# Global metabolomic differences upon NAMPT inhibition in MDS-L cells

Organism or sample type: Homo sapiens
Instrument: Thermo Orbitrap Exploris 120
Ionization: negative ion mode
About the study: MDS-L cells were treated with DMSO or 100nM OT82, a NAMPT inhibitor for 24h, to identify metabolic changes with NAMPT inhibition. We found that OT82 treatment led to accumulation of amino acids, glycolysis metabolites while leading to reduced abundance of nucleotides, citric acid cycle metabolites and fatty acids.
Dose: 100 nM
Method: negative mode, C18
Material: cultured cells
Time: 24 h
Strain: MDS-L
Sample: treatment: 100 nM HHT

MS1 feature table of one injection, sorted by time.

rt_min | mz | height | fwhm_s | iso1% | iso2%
2.45 | 112.999 | 3.3e4 | 2 | - | -
2.45 | 211.988 | 3.3e4 | 2 | - | -
2.45 | 623.215 | 2.9e4 | 3 | - | -
2.45 | 351.221 | 2.8e4 | 2 | - | -
2.46 | 301.166 | 2.0e5 | 2 | - | -
2.46 | 337.143 | 1.3e5 | 1 | - | -
2.46 | 347.172 | 7.9e4 | 1 | - | -
2.46 | 297.280 | 7.6e4 | 3 | - | -
2.46 | 288.778 | 5.3e4 | 7 | - | -
2.46 | 137.892 | 4.7e4 | 7 | - | -
2.46 | 157.872 | 4.7e4 | 4 | - | -
2.46 | 491.191 | 4.6e4 | 2 | - | -
2.46 | 339.140 | 4.4e4 | 2 | - | -
2.46 | 834.529 | 3.6e4 | 1 | - | -
2.46 | 158.911 | 2.8e4 | 2 | - | -
2.46 | 122.025 | 4.6e4 | 2 | - | -
2.46 | 587.239 | 2.8e4 | 2 | - | -
2.46 | 408.269 | 1.4e5 | 9 | 19 | -
2.46 | 586.531 | 6.4e4 | 16 | - | -
2.46 | 701.540 | 5.0e4 | 17 | - | -
2.46 | 678.552 | 4.9e4 | 29 | - | -
2.46 | 417.268 | 4.1e4 | 4 | - | -
2.46 | 403.138 | 4.0e4 | 2 | - | -
2.46 | 234.976 | 2.6e4 | 2 | - | -
2.47 | 627.539 | 5.5e4 | 5 | - | -
2.47 | 315.181 | 4.4e4 | 5 | - | -
2.47 | 321.211 | 3.9e4 | 3 | - | -
2.47 | 436.343 | 2.8e4 | 2 | - | -
2.47 | 447.064 | 2.2e5 | 1 | - | -
2.47 | 614.563 | 6.0e4 | 9 | - | -
2.47 | 409.245 | 3.4e4 | 3 | - | -
2.47 | 99.009 | 3.2e4 | 4 | - | -
2.47 | 211.098 | 3.0e4 | 3 | - | -
2.48 | 345.155 | 5.5e4 | 2 | - | -
2.48 | 241.996 | 5.3e4 | 3 | - | -
2.48 | 183.066 | 4.8e4 | 5 | - | -
2.48 | 779.571 | 4.4e4 | 2 | - | -
2.48 | 269.103 | 3.6e4 | 6 | - | -
2.48 | 146.962 | 4.2e4 | 4 | - | -
2.48 | 145.027 | 4.1e4 | 3 | - | -
2.48 | 654.462 | 3.3e4 | 3 | - | -
2.49 | 153.869 | 3.8e4 | 2 | - | -
2.49 | 269.212 | 2.0e5 | 2 | - | -
2.49 | 426.188 | 1.2e5 | 8 | - | -
2.49 | 517.394 | 6.3e4 | 14 | - | -
2.49 | 171.030 | 4.0e4 | 6 | - | -
2.49 | 445.247 | 4.0e4 | 12 | - | -
2.49 | 399.252 | 4.0e4 | 4 | - | -
2.49 | 423.331 | 3.9e4 | 2 | - | -
2.49 | 577.433 | 3.7e4 | 3 | - | -
2.49 | 82.029 | 3.0e4 | 2 | - | -
2.50 | 299.202 | 1.8e5 | 1 | 17 | -
2.50 | 369.301 | 1.6e5 | 2 | - | -
2.50 | 629.497 | 1.0e5 | 2 | - | -
2.50 | 536.406 | 4.9e4 | 12 | - | -
2.50 | 365.211 | 4.3e4 | 3 | - | -
2.50 | 227.074 | 4.1e4 | 2 | - | -
2.50 | 211.060 | 3.5e4 | 2 | - | -
2.50 | 240.077 | 3.5e4 | 4 | - | -
2.50 | 308.198 | 3.2e4 | 2 | - | -
2.50 | 581.318 | 3.1e4 | 3 | - | -
2.50 | 344.175 | 5.9e4 | 2 | - | -
2.50 | 285.098 | 4.4e4 | 4 | - | -
2.50 | 731.436 | 3.9e4 | 3 | - | -
2.50 | 542.301 | 3.4e4 | 2 | - | -
2.50 | 468.234 | 3.0e4 | 3 | - | -
2.50 | 165.056 | 2.6e4 | 2 | - | -
2.51 | 271.228 | 3.4e5 | 2 | 18 | -
2.51 | 143.035 | 6.1e4 | 21 | - | -
2.51 | 612.331 | 4.9e4 | 12 | - | -
2.51 | 285.207 | 4.6e4 | 7 | - | -
2.51 | 221.800 | 4.4e4 | 21 | - | -
2.51 | 115.921 | 4.0e4 | 5 | - | -
2.51 | 521.219 | 3.9e4 | 2 | - | -
2.51 | 249.985 | 3.6e4 | 3 | - | -
2.51 | 246.106 | 3.3e4 | 3 | - | -
2.51 | 329.191 | 1.6e5 | 1 | 36 | -
2.51 | 555.481 | 1.1e5 | 2 | 40 | -
2.51 | 369.259 | 7.8e4 | 8 | - | -
2.51 | 341.270 | 6.7e4 | 2 | - | -
2.51 | 313.238 | 4.8e4 | 5 | - | -
2.51 | 601.524 | 3.7e4 | 1 | - | -
2.51 | 101.061 | 3.7e4 | 2 | - | -
2.51 | 775.548 | 3.2e4 | 2 | - | -
2.51 | 225.186 | 3.1e5 | 3 | 14 | -
2.51 | 115.004 | 5.3e4 | 2 | - | -
2.51 | 538.377 | 4.9e4 | 4 | - | -
2.51 | 137.987 | 4.7e4 | 8 | - | -
2.51 | 160.911 | 4.6e4 | 2 | - | -
2.51 | 299.114 | 4.0e4 | 1 | - | -
2.51 | 789.548 | 3.9e4 | 4 | - | -
2.51 | 158.976 | 3.9e4 | 5 | - | -
2.51 | 451.362 | 3.3e4 | 2 | - | -
2.52 | 317.124 | 5.7e4 | 6 | - | -
2.52 | 113.061 | 3.5e4 | 5 | - | -
2.52 | 515.235 | 3.2e4 | 2 | - | -
2.52 | 511.313 | 3.1e4 | 2 | - | -
2.52 | 83.050 | 2.8e4 | 3 | - | -
2.52 | 171.831 | 2.7e4 | 4 | - | -
2.52 | 87.009 | 2.6e5 | 19 | - | -
2.52 | 543.481 | 2.5e5 | 2 | - | -
2.52 | 422.328 | 1.4e5 | 8 | - | -
2.52 | 137.036 | 1.1e5 | 33 | - | -
2.52 | 459.351 | 7.0e4 | 7 | - | -
2.52 | 373.297 | 6.6e4 | 7 | - | -
2.52 | 199.098 | 6.0e4 | 17 | - | -
2.52 | 68.014 | 5.6e4 | 2 | - | -
2.52 | 315.145 | 5.2e4 | 6 | - | -
2.52 | 513.355 | 4.8e4 | 6 | - | -
2.52 | 128.933 | 4.7e4 | 9 | - | -
2.52 | 321.211 | 4.6e4 | 4 | - | -
2.52 | 616.357 | 3.8e4 | 3 | - | -
2.52 | 819.595 | 3.6e4 | 2 | - | -
2.52 | 233.103 | 3.5e4 | 6 | - | -
2.52 | 122.024 | 3.0e4 | 6 | - | -
2.52 | 222.125 | 2.6e4 | 3 | - | -
2.53 | 152.002 | 6.6e4 | 9 | - | -
2.53 | 114.020 | 5.4e4 | 9 | - | -
2.53 | 146.962 | 4.9e4 | 18 | - | -
2.53 | 317.161 | 4.2e4 | 6 | - | -
2.53 | 527.199 | 3.9e4 | 2 | - | -
2.53 | 255.197 | 3.7e4 | 2 | - | -
2.53 | 136.893 | 3.6e4 | 4 | - | -
2.53 | 491.191 | 3.2e4 | 2 | - | -
2.53 | 301.217 | 1.4e5 | 2 | - | -
2.53 | 501.398 | 3.8e4 | 2 | - | -
2.53 | 127.076 | 3.0e4 | 3 | - | -
2.54 | 227.093 | 7.6e4 | 25 | - | -
2.54 | 313.129 | 3.9e4 | 3 | - | -
2.54 | 249.153 | 3.8e4 | 6 | - | -
2.54 | 137.024 | 3.4e4 | 2 | - | -
2.54 | 121.039 | 3.3e4 | 2 | - | -
2.54 | 542.301 | 2.9e4 | 2 | - | -
2.54 | 239.060 | 3.5e5 | 1 | - | -
2.54 | 223.028 | 1.3e5 | 2 | - | -
2.54 | 497.092 | 6.6e4 | 1 | - | -
2.54 | 171.066 | 6.4e4 | 2 | - | -
2.54 | 165.041 | 5.9e4 | 2 | - | -
2.54 | 143.108 | 5.0e4 | 4 | - | -
2.54 | 185.045 | 4.5e4 | 4 | - | -
2.54 | 371.317 | 3.3e4 | 2 | - | -
2.54 | 513.365 | 3.3e4 | 2 | - | -
2.54 | 206.960 | 3.2e4 | 3 | - | -
2.54 | 247.082 | 3.0e4 | 3 | - | -
2.54 | 177.056 | 2.7e4 | 2 | - | -
2.55 | 103.957 | 5.1e4 | 5 | - | -
2.55 | 117.020 | 4.1e4 | 3 | - | -
2.55 | 299.114 | 4.0e4 | 4 | - | -
2.55 | 571.325 | 3.8e4 | 2 | - | -
2.55 | 94.925 | 3.7e4 | 4 | - | -
2.55 | 95.952 | 4.2e4 | 12 | - | -
2.55 | 731.437 | 4.1e4 | 2 | - | -
2.55 | 329.161 | 3.6e4 | 4 | - | -
2.55 | 354.204 | 4.6e4 | 11 | - | -
2.55 | 169.087 | 3.7e4 | 4 | - | -
2.55 | 155.035 | 3.5e4 | 3 | - | -
2.55 | 671.351 | 3.2e4 | 2 | - | -
2.55 | 246.106 | 3.2e4 | 3 | - | -
2.55 | 129.976 | 2.9e4 | 2 | - | -
2.56 | 112.923 | 3.4e4 | 3 | - | -
2.56 | 134.047 | 3.3e4 | 5 | - | -
2.56 | 417.211 | 3.2e4 | 5 | - | -
2.56 | 544.485 | 8.4e4 | 1 | - | -
2.56 | 687.578 | 5.0e4 | 6 | - | -
2.56 | 157.872 | 4.3e4 | 9 | - | -
2.56 | 287.150 | 3.5e4 | 4 | - | -
2.56 | 241.996 | 3.5e4 | 4 | - | -
2.56 | 510.262 | 2.9e4 | 1 | - | -
2.57 | 366.222 | 2.6e5 | 3 | - | -
2.57 | 537.384 | 2.0e5 | 58 | - | -
2.57 | 339.290 | 1.4e5 | 2 | - | -
2.57 | 595.371 | 5.0e4 | 9 | - | -
2.57 | 383.317 | 5.0e4 | 1 | - | -
2.57 | 450.297 | 4.9e4 | 6 | - | -
2.57 | 841.579 | 4.4e4 | 2 | - | -
2.57 | 552.365 | 4.1e4 | 2 | - | -
2.57 | 249.985 | 4.0e4 | 4 | - | -
2.57 | 145.027 | 3.8e4 | 12 | - | -
2.57 | 285.083 | 3.7e4 | 9 | - | -
2.57 | 487.268 | 3.7e4 | 4 | - | -
2.57 | 711.479 | 3.6e4 | 3 | - | -
2.57 | 392.284 | 3.6e4 | 2 | - | -
2.57 | 816.575 | 2.9e4 | 3 | - | -
2.57 | 486.273 | 2.7e4 | 2 | - | -
2.57 | 550.292 | 2.7e4 | 2 | - | -
2.57 | 187.098 | 1.4e5 | 4 | - | -
2.57 | 78.959 | 3.4e4 | 5 | - | -
2.57 | 269.249 | 2.5e4 | 3 | - | -
2.58 | 185.045 | 4.2e4 | 2 | - | -
2.58 | 678.451 | 3.1e4 | 3 | - | -
2.58 | 337.236 | 2.5e4 | 4 | - | -
2.58 | 118.933 | 3.8e5 | 2 | - | -
2.58 | 185.118 | 7.6e4 | 10 | - | -
2.58 | 385.100 | 5.3e4 | 1 | - | -
2.58 | 180.957 | 4.7e4 | 11 | - | -
2.58 | 567.340 | 3.4e4 | 2 | - | -
2.59 | 136.863 | 2.9e5 | 9 | - | -
2.59 | 137.987 | 3.6e4 | 4 | - | -
2.59 | 372.294 | 2.9e5 | 41 | - | -
2.59 | 183.066 | 3.1e4 | 3 | - | -
